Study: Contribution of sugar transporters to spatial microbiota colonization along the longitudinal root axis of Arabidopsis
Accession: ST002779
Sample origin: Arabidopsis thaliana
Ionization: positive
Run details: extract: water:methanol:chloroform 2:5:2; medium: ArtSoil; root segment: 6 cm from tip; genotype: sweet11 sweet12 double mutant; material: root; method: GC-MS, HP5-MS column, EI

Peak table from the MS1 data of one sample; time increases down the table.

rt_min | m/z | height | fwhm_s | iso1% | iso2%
14.61 | 231.1 | 5.8e3 | 3 | - | -
14.61 | 198.0 | 2.5e3 | 3 | - | -
14.61 | 89.0 | 9.2e3 | 3 | 14 | -
14.61 | 114.0 | 6.2e3 | 3 | - | -
14.61 | 119.0 | 2.6e3 | 3 | - | -
14.61 | 170.0 | 1.6e3 | 3 | - | -
14.61 | 291.1 | 4.2e3 | 3 | - | -
14.61 | 336.1 | 3.6e3 | 3 | - | -
14.61 | 163.0 | 3.2e3 | 3 | - | -
14.61 | 366.2 | 3.0e3 | 3 | - | -
14.61 | 192.0 | 2.6e3 | 3 | - | -
14.61 | 256.1 | 2.2e3 | 2 | - | -
14.62 | 221.0 | 5.5e3 | 3 | - | -
14.62 | 554.3 | 3.0e3 | 2 | 41 | 25
14.62 | 264.1 | 2.6e3 | 3 | - | -
14.62 | 376.1 | 2.3e3 | 3 | - | -
14.62 | 350.1 | 2.3e3 | 2 | 37 | -
14.62 | 390.2 | 1.8e3 | 2 | 39 | 27
14.62 | 464.2 | 1.8e3 | 2 | - | -
14.62 | 337.1 | 1.7e3 | 3 | - | -
14.62 | 265.0 | 1.7e3 | 3 | - | -
14.64 | 518.3 | 1.3e4 | 2 | 51 | -
14.64 | 403.2 | 2.7e3 | 3 | - | -
14.64 | 428.2 | 9.0e3 | 2 | 43 | 30
14.64 | 520.3 | 4.3e3 | 2 | 34 | -
14.65 | 503.2 | 2.9e3 | 2 | 49 | 23
14.66 | 319.1 | 1.5e4 | 2 | 31 | 14
14.66 | 160.0 | 5.2e3 | 2 | - | -
14.66 | 299.1 | 1.6e3 | 2 | - | -
14.67 | 303.1 | 2.4e3 | 2 | - | -
14.68 | 203.1 | 4.0e3 | 2 | - | -
14.68 | 361.1 | 1.6e3 | 2 | - | -
14.68 | 305.1 | 3.4e3 | 3 | - | -
14.68 | 317.1 | 1.6e3 | 2 | - | -
14.69 | 379.2 | 2.6e3 | 2 | - | -
14.69 | 435.2 | 1.9e3 | 2 | - | -
14.70 | 295.1 | 9.6e3 | 2 | 27 | 16
14.74 | 273.1 | 1.9e3 | 2 | - | -
14.75 | 241.1 | 5.0e3 | 3 | - | -
14.75 | 433.2 | 4.7e3 | 2 | - | -
14.75 | 140.0 | 4.5e3 | 2 | - | -
14.75 | 379.1 | 3.4e3 | 2 | - | -
14.75 | 315.1 | 3.1e3 | 3 | - | -
14.75 | 153.0 | 2.1e3 | 2 | - | -
14.75 | 270.1 | 1.4e4 | 2 | - | -
14.75 | 242.1 | 1.1e4 | 2 | - | -
14.75 | 240.1 | 9.2e3 | 2 | - | -
14.75 | 336.2 | 9.1e3 | 2 | 30 | 16
14.75 | 99.0 | 8.6e3 | 2 | - | -
14.75 | 290.1 | 7.9e3 | 2 | - | -
14.75 | 126.0 | 7.8e3 | 3 | - | -
14.75 | 261.1 | 7.6e3 | 2 | - | -
14.75 | 248.1 | 7.2e3 | 2 | - | -
14.75 | 271.1 | 6.3e3 | 2 | - | -
14.75 | 198.1 | 6.1e3 | 2 | - | -
14.75 | 316.1 | 5.6e3 | 2 | - | -
14.75 | 85.0 | 5.6e3 | 3 | - | -
14.75 | 360.2 | 5.4e3 | 2 | 27 | 25
14.75 | 67.0 | 5.1e3 | 3 | - | -
14.75 | 61.0 | 4.7e3 | 3 | 10 | -
14.75 | 112.0 | 4.5e3 | 2 | - | -
14.75 | 171.0 | 4.5e3 | 3 | - | -
14.75 | 154.0 | 4.4e3 | 2 | - | -
14.75 | 335.1 | 3.9e3 | 2 | - | -
14.75 | 107.0 | 3.4e3 | 4 | - | -
14.75 | 347.1 | 3.1e3 | 2 | - | -
14.75 | 351.1 | 3.1e3 | 2 | - | -
14.75 | 68.0 | 2.9e3 | 2 | - | -
14.75 | 110.0 | 2.8e3 | 3 | - | -
14.75 | 289.1 | 2.5e3 | 2 | - | -
14.75 | 80.0 | 2.4e3 | 4 | - | -
14.75 | 199.0 | 2.3e3 | 3 | - | -
14.75 | 139.0 | 2.2e3 | 2 | - | -
14.75 | 255.1 | 2.1e3 | 2 | - | -
14.75 | 407.1 | 2.0e3 | 2 | - | -
14.75 | 138.0 | 2.0e3 | 2 | - | -
14.75 | 181.0 | 1.9e3 | 2 | - | -
14.75 | 333.1 | 1.5e4 | 2 | - | -
14.75 | 268.1 | 1.4e4 | 2 | - | -
14.75 | 174.1 | 1.4e4 | 2 | - | -
14.75 | 331.1 | 1.2e4 | 2 | - | -
14.75 | 228.1 | 1.2e4 | 2 | - | -
14.75 | 169.0 | 1.2e4 | 2 | - | -
14.75 | 304.1 | 1.1e4 | 2 | - | -
14.75 | 259.1 | 1.0e4 | 2 | - | -
14.75 | 330.1 | 1.0e4 | 2 | - | -
14.75 | 113.0 | 1.0e4 | 2 | - | -
14.75 | 214.1 | 9.9e3 | 2 | - | -
14.75 | 82.0 | 9.8e3 | 2 | - | -
14.75 | 187.1 | 9.3e3 | 2 | - | -
14.75 | 188.1 | 9.2e3 | 2 | - | -
14.75 | 209.1 | 8.9e3 | 2 | - | -
14.75 | 200.1 | 8.9e3 | 2 | - | -
14.75 | 88.1 | 8.8e3 | 2 | - | -
14.75 | 86.0 | 8.4e3 | 2 | - | -
14.75 | 87.0 | 8.3e3 | 2 | - | -
14.75 | 151.0 | 7.8e3 | 2 | - | -
14.75 | 317.1 | 7.6e3 | 2 | - | -
14.75 | 334.1 | 7.5e3 | 2 | - | -
14.75 | 141.0 | 7.4e3 | 2 | - | -
14.75 | 389.2 | 7.2e3 | 2 | - | -
14.75 | 303.1 | 7.2e3 | 2 | - | -
14.75 | 359.2 | 6.8e3 | 2 | - | -
14.75 | 170.0 | 6.7e3 | 2 | - | -
14.75 | 168.0 | 6.5e3 | 2 | - | -
14.75 | 346.1 | 6.2e3 | 3 | - | -
14.75 | 257.1 | 5.8e3 | 2 | - | -
14.75 | 155.0 | 5.7e3 | 2 | - | -
14.75 | 70.0 | 5.7e3 | 3 | - | -
14.75 | 84.0 | 5.6e3 | 3 | - | -
14.75 | 393.2 | 5.1e3 | 2 | 41 | 27
14.75 | 432.2 | 5.0e3 | 3 | - | -
14.75 | 480.3 | 5.0e3 | 2 | 47 | 22
14.75 | 66.0 | 4.9e3 | 5 | - | -
14.75 | 350.1 | 4.9e3 | 2 | - | -
14.75 | 196.0 | 4.8e3 | 2 | - | -
14.75 | 71.1 | 4.3e3 | 3 | - | -
14.75 | 180.0 | 4.2e3 | 2 | - | -
14.75 | 111.0 | 4.2e3 | 2 | - | -
14.75 | 254.1 | 4.0e3 | 2 | - | -
14.75 | 249.1 | 4.0e3 | 2 | - | -
14.75 | 434.2 | 3.8e3 | 2 | - | -
14.75 | 523.3 | 3.6e3 | 2 | 50 | -
14.75 | 288.1 | 3.5e3 | 2 | - | -
14.75 | 237.1 | 3.2e3 | 2 | - | -
14.75 | 98.0 | 3.2e3 | 3 | - | -
14.75 | 363.2 | 3.1e3 | 2 | - | -
14.75 | 314.1 | 2.9e3 | 2 | - | -
14.75 | 450.2 | 2.9e3 | 2 | 36 | 15
14.75 | 182.0 | 2.8e3 | 3 | - | -
14.75 | 381.1 | 2.8e3 | 2 | - | -
14.75 | 81.0 | 2.5e3 | 3 | - | -
14.75 | 409.2 | 2.4e3 | 2 | - | -
14.75 | 284.1 | 2.2e3 | 2 | - | -
14.75 | 406.1 | 2.1e3 | 2 | - | -
14.75 | 408.2 | 2.1e3 | 2 | - | -
14.75 | 166.0 | 1.8e3 | 3 | - | -
14.76 | 390.2 | 1.3e4 | 2 | 40 | 23
14.76 | 260.1 | 1.2e4 | 2 | - | -
14.76 | 345.1 | 1.2e4 | 2 | - | -
14.76 | 358.2 | 1.2e4 | 2 | - | -
14.76 | 448.2 | 9.2e3 | 2 | 47 | -
14.76 | 554.3 | 6.8e3 | 2 | 49 | -
14.76 | 286.1 | 5.6e3 | 2 | 31 | -
14.76 | 342.1 | 5.4e3 | 3 | - | -
14.76 | 152.0 | 4.7e3 | 2 | - | -
14.76 | 97.0 | 4.5e3 | 3 | - | -
14.76 | 328.1 | 4.1e3 | 2 | - | -
14.76 | 185.0 | 4.0e3 | 2 | - | -
14.76 | 420.2 | 4.0e3 | 2 | - | -
14.76 | 258.1 | 3.7e3 | 2 | - | -
14.76 | 272.1 | 3.5e3 | 2 | - | -
14.76 | 184.0 | 3.3e3 | 3 | - | -
14.76 | 422.2 | 3.2e3 | 2 | 44 | 19
14.76 | 556.3 | 2.6e3 | 2 | 27 | 15
14.76 | 348.1 | 2.5e3 | 2 | - | -
14.76 | 421.2 | 2.5e3 | 2 | - | -
14.76 | 435.2 | 2.3e3 | 2 | - | -
14.76 | 329.1 | 2.3e3 | 2 | - | -
14.76 | 253.0 | 2.1e3 | 3 | - | -
14.76 | 227.0 | 2.0e3 | 3 | - | -
14.76 | 125.0 | 1.7e3 | 3 | - | -
14.76 | 405.1 | 2.7e3 | 3 | - | -
14.80 | 313.2 | 1.7e3 | 2 | - | -
14.80 | 174.1 | 1.1e4 | 2 | - | -
14.80 | 317.2 | 7.2e3 | 2 | - | -
14.80 | 156.1 | 6.7e3 | 2 | - | -
14.80 | 318.2 | 3.2e3 | 2 | - | -
14.81 | 188.1 | 1.0e4 | 2 | - | -
14.81 | 428.2 | 4.6e3 | 2 | 46 | 27
14.81 | 403.2 | 3.0e3 | 2 | - | -
14.81 | 518.3 | 6.8e3 | 2 | 51 | 28
14.81 | 273.1 | 3.3e3 | 2 | - | -
14.82 | 406.1 | 2.2e3 | 2 | - | -
14.82 | 154.0 | 6.9e3 | 2 | - | -
14.82 | 303.1 | 5.7e3 | 2 | 33 | -
14.82 | 289.0 | 1.9e3 | 2 | - | -
14.82 | 185.0 | 1.8e3 | 2 | - | -
14.82 | 254.1 | 3.0e3 | 2 | - | -
14.82 | 258.0 | 1.6e3 | 3 | - | -
14.83 | 271.0 | 1.8e3 | 2 | - | -
14.83 | 292.0 | 1.8e3 | 2 | - | -
14.83 | 241.0 | 1.7e3 | 2 | - | -
14.83 | 110.0 | 4.7e3 | 2 | - | -
14.83 | 361.1 | 2.0e3 | 2 | - | -
14.88 | 299.2 | 1.1e4 | 2 | - | -
14.88 | 132.0 | 4.9e3 | 3 | - | -
14.90 | 293.1 | 8.6e3 | 2 | - | -
14.90 | 249.0 | 2.4e3 | 2 | 27 | -
14.90 | 324.1 | 5.1e3 | 2 | 28 | 15
14.90 | 269.1 | 4.8e3 | 2 | - | -
14.90 | 215.0 | 4.6e3 | 2 | - | -
14.90 | 332.1 | 3.7e3 | 3 | - | -
14.90 | 188.1 | 3.2e3 | 2 | - | -
14.90 | 294.1 | 3.1e3 | 2 | - | -
14.90 | 196.0 | 2.3e3 | 2 | - | -
14.90 | 99.0 | 2.2e3 | 3 | - | -
14.90 | 156.0 | 1.9e3 | 3 | - | -
14.91 | 190.1 | 1.3e4 | 2 | - | -
14.91 | 101.0 | 9.4e3 | 2 | - | -
14.91 | 376.2 | 7.9e3 | 2 | 38 | 20
14.91 | 186.1 | 7.9e3 | 2 | - | -
14.91 | 243.1 | 6.4e3 | 2 | - | -
14.91 | 273.1 | 6.0e3 | 2 | - | -
14.91 | 245.1 | 5.9e3 | 2 | - | -
14.91 | 116.0 | 4.8e3 | 3 | - | -
14.91 | 279.1 | 4.5e3 | 2 | - | -
14.91 | 275.1 | 4.4e3 | 2 | - | -
14.91 | 262.1 | 4.0e3 | 2 | - | -
14.91 | 115.0 | 3.9e3 | 2 | - | -
14.91 | 113.0 | 3.5e3 | 2 | - | -
14.91 | 259.1 | 3.5e3 | 2 | - | -
14.91 | 270.1 | 3.4e3 | 2 | - | -
14.91 | 128.1 | 3.1e3 | 2 | - | -
14.91 | 142.0 | 3.0e3 | 2 | - | -
14.91 | 174.1 | 2.9e3 | 2 | - | -
14.91 | 333.1 | 2.8e3 | 2 | - | -
14.91 | 210.0 | 2.7e3 | 2 | - | -
14.91 | 265.1 | 2.6e3 | 2 | 30 | -
14.91 | 260.0 | 2.5e3 | 2 | - | -
14.91 | 343.1 | 2.2e3 | 2 | - | -
14.91 | 209.0 | 2.2e3 | 3 | - | -
14.91 | 170.0 | 2.1e3 | 2 | - | -
14.91 | 358.1 | 1.9e3 | 2 | - | -
14.91 | 141.0 | 1.8e3 | 2 | - | -
14.91 | 71.0 | 1.6e3 | 3 | - | -
14.91 | 231.1 | 1.3e4 | 2 | - | -
14.91 | 100.0 | 1.3e4 | 2 | - | -
14.91 | 163.0 | 1.3e4 | 2 | 18 | 12
14.91 | 221.1 | 1.2e4 | 2 | 25 | 17
14.91 | 214.1 | 1.1e4 | 2 | - | -
14.91 | 177.1 | 1.1e4 | 2 | - | -
14.91 | 143.0 | 1.0e4 | 2 | 17 | -
14.91 | 234.1 | 1.0e4 | 2 | - | -
14.91 | 268.1 | 9.6e3 | 2 | - | -
14.91 | 278.1 | 9.1e3 | 2 | - | -
14.91 | 306.1 | 8.9e3 | 2 | - | -
14.91 | 203.1 | 8.6e3 | 2 | - | -
14.91 | 274.1 | 8.4e3 | 2 | - | -
14.91 | 337.1 | 7.3e3 | 2 | 37 | 18
14.91 | 300.1 | 7.2e3 | 3 | 33 | -
14.91 | 172.1 | 7.1e3 | 2 | - | -
14.91 | 102.1 | 6.9e3 | 2 | - | -
14.91 | 175.0 | 6.4e3 | 2 | 21 | -
14.91 | 173.0 | 6.3e3 | 2 | - | -
14.91 | 244.1 | 6.2e3 | 2 | - | -
14.91 | 202.1 | 6.1e3 | 3 | - | -
14.91 | 169.0 | 6.1e3 | 2 | - | -
14.91 | 242.1 | 5.9e3 | 2 | - | -
14.91 | 83.0 | 5.9e3 | 2 | - | -
14.91 | 246.1 | 5.8e3 | 2 | - | -
14.91 | 232.1 | 5.6e3 | 2 | - | -
14.91 | 145.0 | 4.9e3 | 3 | - | -
14.91 | 247.1 | 4.7e3 | 2 | - | -
14.91 | 344.1 | 4.3e3 | 2 | 36 | 21
14.91 | 347.1 | 4.1e3 | 2 | 38 | -
14.91 | 302.1 | 4.1e3 | 2 | - | -
14.91 | 342.1 | 3.7e3 | 2 | - | -
14.91 | 187.0 | 3.7e3 | 2 | - | -
14.91 | 178.0 | 3.6e3 | 2 | - | -
14.91 | 96.9 | 3.2e3 | 3 | - | -
14.91 | 304.1 | 3.2e3 | 2 | - | -
14.91 | 114.0 | 3.1e3 | 2 | - | -
14.91 | 374.1 | 3.1e3 | 2 | 38 | -
14.91 | 464.3 | 2.8e3 | 2 | 43 | -
14.91 | 88.0 | 2.7e3 | 2 | - | -
14.91 | 106.0 | 2.5e3 | 3 | - | -
14.91 | 96.0 | 2.5e3 | 3 | - | -
14.91 | 228.1 | 2.3e3 | 2 | - | -
14.91 | 154.0 | 2.2e3 | 2 | - | -
14.91 | 200.0 | 2.2e3 | 2 | - | -
14.91 | 151.0 | 2.0e3 | 2 | - | -
14.91 | 303.1 | 2.0e3 | 2 | - | -
14.91 | 334.1 | 1.9e3 | 2 | - | -
14.91 | 349.1 | 1.8e3 | 2 | - | -
14.91 | 390.2 | 1.8e3 | 2 | - | -
14.91 | 171.0 | 1.8e3 | 3 | - | -
14.91 | 276.1 | 1.8e3 | 2 | - | -
14.91 | 248.0 | 1.7e3 | 2 | - | -
14.91 | 240.0 | 1.7e3 | 2 | - | -
14.91 | 184.9 | 1.7e3 | 3 | - | -
14.91 | 216.1 | 5.1e3 | 2 | - | -
14.91 | 365.2 | 4.4e3 | 2 | 38 | -
14.91 | 331.1 | 3.3e3 | 2 | - | -
14.91 | 364.1 | 2.6e3 | 2 | - | -
14.91 | 87.0 | 2.2e3 | 3 | - | -
14.91 | 182.0 | 2.0e3 | 2 | - | -
14.91 | 85.0 | 1.9e3 | 3 | - | -
14.91 | 480.2 | 1.9e3 | 2 | 49 | -
14.91 | 155.0 | 1.8e3 | 3 | - | -
14.91 | 316.1 | 1.7e3 | 2 | - | -
14.91 | 263.0 | 1.7e3 | 2 | - | -
14.92 | 328.1 | 2.6e3 | 3 | 34 | -
14.92 | 86.0 | 1.7e3 | 2 | - | -
14.94 | 110.0 | 2.0e3 | 3 | - | -
14.95 | 280.1 | 3.1e3 | 2 | - | -
14.95 | 179.0 | 2.0e3 | 3 | - | -
14.96 | 245.1 | 2.6e3 | 2 | - | -
14.97 | 299.3 | 1.3e4 | 2 | 31 | 11
15.01 | 204.1 | 6.2e3 | 3 | - | -
15.01 | 205.1 | 7.3e3 | 3 | - | -
15.01 | 244.0 | 3.1e3 | 2 | - | -
15.02 | 319.1 | 5.6e3 | 2 | 35 | 18
15.02 | 206.1 | 2.0e3 | 3 | - | -
15.07 | 374.1 | 3.0e3 | 3 | - | -
15.07 | 160.0 | 1.9e3 | 2 | - | -
15.09 | 205.1 | 7.0e3 | 2 | - | -
15.10 | 117.0 | 5.2e3 | 2 | - | -
15.10 | 345.0 | 1.8e3 | 2 | 28 | 28
15.10 | 359.1 | 2.0e3 | 1 | - | -
15.10 | 206.0 | 1.7e3 | 3 | - | -
15.11 | 218.1 | 3.0e3 | 2 | - | -
15.11 | 191.0 | 3.8e3 | 3 | - | -
15.13 | 295.0 | 3.9e3 | 2 | - | -
15.13 | 355.1 | 1.5e4 | 2 | 37 | 27
15.13 | 207.0 | 1.4e4 | 3 | 23 | -
15.13 | 341.0 | 1.2e4 | 2 | 34 | 26
15.13 | 415.1 | 6.8e3 | 2 | 39 | -
15.13 | 222.0 | 5.2e3 | 2 | - | -
15.13 | 326.9 | 3.7e3 | 2 | 36 | -
15.13 | 267.0 | 3.4e3 | 2 | - | -
15.13 | 223.0 | 3.3e3 | 2 | 17 | -
15.13 | 460.9 | 3.2e3 | 2 | 46 | -
15.13 | 325.0 | 2.9e3 | 2 | 28 | -
15.13 | 417.0 | 2.3e3 | 2 | 33 | -
15.13 | 264.9 | 1.9e3 | 2 | 26 | -
15.13 | 503.1 | 1.5e4 | 2 | - | -
15.13 | 504.1 | 8.3e3 | 2 | - | -
15.13 | 505.1 | 5.6e3 | 2 | 36 | 15
15.13 | 431.1 | 5.0e3 | 2 | 35 | 11
15.13 | 399.0 | 2.1e3 | 2 | - | -
15.14 | 401.0 | 2.6e3 | 2 | 42 | -
15.14 | 475.0 | 2.2e3 | 2 | - | -
15.17 | 169.0 | 2.2e3 | 2 | - | -
15.17 | 243.0 | 2.8e3 | 2 | - | -
15.17 | 189.1 | 2.6e3 | 3 | - | -
15.17 | 271.0 | 1.7e3 | 2 | - | -
15.17 | 361.2 | 7.3e3 | 2 | 32 | 20
15.17 | 204.1 | 5.5e3 | 2 | - | -
15.17 | 332.1 | 2.4e3 | 2 | - | -
15.17 | 319.1 | 2.0e3 | 3 | - | -
15.17 | 170.0 | 1.6e3 | 2 | - | -
15.18 | 129.0 | 3.2e3 | 3 | - | -
15.24 | 331.1 | 2.1e3 | 3 | - | -
15.28 | 246.0 | 2.7e3 | 2 | - | -
15.32 | 333.1 | 3.0e3 | 2 | - | -
15.32 | 292.1 | 2.5e3 | 3 | - | -
15.33 | 221.0 | 3.7e3 | 3 | - | -
15.33 | 243.1 | 3.9e3 | 2 | - | -
15.33 | 319.1 | 3.6e3 | 3 | - | -
15.33 | 229.0 | 1.7e3 | 2 | - | -
15.33 | 103.0 | 8.6e3 | 2 | - | -
15.33 | 361.2 | 6.5e3 | 2 | 34 | 23
15.33 | 305.1 | 4.9e3 | 2 | - | -
15.33 | 231.0 | 4.4e3 | 2 | - | -
15.33 | 157.0 | 3.4e3 | 2 | - | -
15.33 | 271.0 | 2.9e3 | 2 | 30 | 25
15.33 | 190.1 | 2.7e3 | 2 | - | -
15.33 | 89.0 | 2.0e3 | 3 | - | -
15.33 | 220.0 | 1.8e3 | 2 | - | -
15.33 | 244.0 | 1.8e3 | 2 | - | -
15.33 | 320.1 | 1.6e3 | 2 | - | -
15.34 | 189.0 | 1.0e4 | 2 | - | -
15.34 | 129.1 | 9.7e3 | 2 | - | -
15.34 | 133.0 | 7.5e3 | 2 | - | -
15.34 | 117.0 | 6.2e3 | 2 | - | -
15.34 | 169.0 | 3.4e3 | 2 | - | -
15.34 | 143.0 | 3.0e3 | 2 | - | -
15.34 | 291.1 | 2.9e3 | 2 | - | -
15.34 | 435.2 | 2.7e3 | 2 | - | -
15.34 | 345.1 | 2.5e3 | 2 | 39 | -
15.34 | 332.1 | 2.4e3 | 2 | - | -
15.34 | 233.0 | 1.7e3 | 2 | 28 | 20
15.34 | 116.0 | 1.7e3 | 2 | - | -
15.34 | 317.1 | 1.7e3 | 2 | - | -
15.34 | 232.0 | 1.6e3 | 2 | - | -
15.34 | 203.1 | 4.1e3 | 2 | - | -
15.34 | 100.9 | 2.1e3 | 3 | - | -
15.34 | 306.1 | 2.0e3 | 2 | - | -
15.39 | 291.1 | 3.1e3 | 2 | - | -
15.43 | 201.1 | 2.4e3 | 5 | - | -
15.44 | 203.0 | 2.4e3 | 2 | - | -
15.44 | 277.1 | 1.8e3 | 2 | 28 | -
15.44 | 237.1 | 5.6e3 | 2 | 23 | -
15.44 | 333.2 | 3.2e3 | 2 | 25 | 20
15.44 | 175.1 | 3.1e3 | 2 | - | -
15.44 | 348.2 | 3.0e3 | 2 | 36 | 19
15.44 | 161.0 | 2.3e3 | 2 | - | -
15.44 | 382.2 | 1.8e3 | 2 | - | -
15.44 | 423.2 | 1.8e3 | 2 | 43 | -
15.44 | 96.9 | 1.7e3 | 4 | - | -
15.49 | 447.1 | 2.3e3 | 2 | 46 | -
15.50 | 311.2 | 2.0e3 | 1 | - | -
15.52 | 204.1 | 6.1e3 | 4 | - | -
15.53 | 117.0 | 1.3e4 | 3 | 16 | -
15.53 | 116.0 | 6.8e3 | 2 | - | -
15.53 | 101.0 | 2.8e3 | 3 | - | -
15.53 | 361.2 | 4.5e3 | 2 | 37 | 13
15.53 | 161.1 | 3.2e3 | 2 | - | -
15.53 | 87.0 | 1.7e3 | 3 | - | -
